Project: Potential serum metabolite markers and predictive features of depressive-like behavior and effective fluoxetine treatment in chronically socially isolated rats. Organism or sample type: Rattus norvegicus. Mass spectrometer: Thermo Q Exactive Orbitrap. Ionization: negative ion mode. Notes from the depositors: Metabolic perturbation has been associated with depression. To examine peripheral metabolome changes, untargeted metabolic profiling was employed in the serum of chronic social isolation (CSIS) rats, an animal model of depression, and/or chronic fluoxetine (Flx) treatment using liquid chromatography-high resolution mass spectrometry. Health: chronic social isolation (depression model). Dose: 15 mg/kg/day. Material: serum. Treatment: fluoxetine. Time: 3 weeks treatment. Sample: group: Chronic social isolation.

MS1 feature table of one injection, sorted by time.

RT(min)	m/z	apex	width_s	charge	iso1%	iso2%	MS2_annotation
16.91	90.028	1.2e6	40	-	-	-
16.91	126.937	5.7e5	26	-	-	-
17.19	89.025	3.2e7	46	-	-	-
17.19	91.004	2.2e6	53	-	-	-
17.19	103.041	5.3e5	531	-	-	-
17.30	131.084	5.3e5	13	1	5	-
17.57	61.988	5.1e5	30	-	-	-
18.07	190.929	1.9e6	77	1	3	6
18.07	235.926	1.0e6	13	-	-	-
18.07	146.940	8.3e5	47	1	2	-
18.07	132.869	7.6e5	93	-	-	-
18.07	231.932	6.4e5	13	-	-	-
18.07	134.866	5.9e5	488	-	-	-
18.12	91.004	1.8e6	13	-	-	-
18.12	307.151	8.7e5	13	1	12	-	C12H23N2O7-
18.29	126.937	5.4e5	70	-	-	-
18.41	112.987	2.7e6	390	-	-	-
18.41	91.004	2.6e6	27	-	-	-
18.41	87.009	1.2e6	13	-	-	-
18.46	89.025	3.1e7	50	1	3	-
18.85	91.004	2.2e6	43	-	-	-
18.85	87.009	1.2e6	33	-	-	-
19.13	89.025	2.8e7	13	1	4	1
19.13	92.035	1.2e6	60	-	-	-
19.40	92.035	1.3e6	26	-	-	-
19.62	87.009	1.2e6	23	-	-	-
19.84	174.957	1.2e6	13	-	-	-
19.84	90.028	9.9e5	53	-	-	-
19.84	126.937	5.7e5	56	-	-	-
20.17	174.957	3.9e6	40	1	3	1
20.45	89.025	2.6e7	13	1	4	-
20.50	91.004	2.9e6	66	1	2	-
20.50	92.035	1.3e6	43	-	-	-
20.50	87.009	1.2e6	30	-	-	-
20.89	91.004	2.4e6	20	-	-	-
20.94	89.025	3.0e7	13	1	3	1
20.94	126.937	5.5e5	70	-	-	-
21.05	89.025	2.7e7	13	1	4	-
21.39	89.025	2.9e7	27	-	-	-
21.55	92.035	1.3e6	23	-	-	-
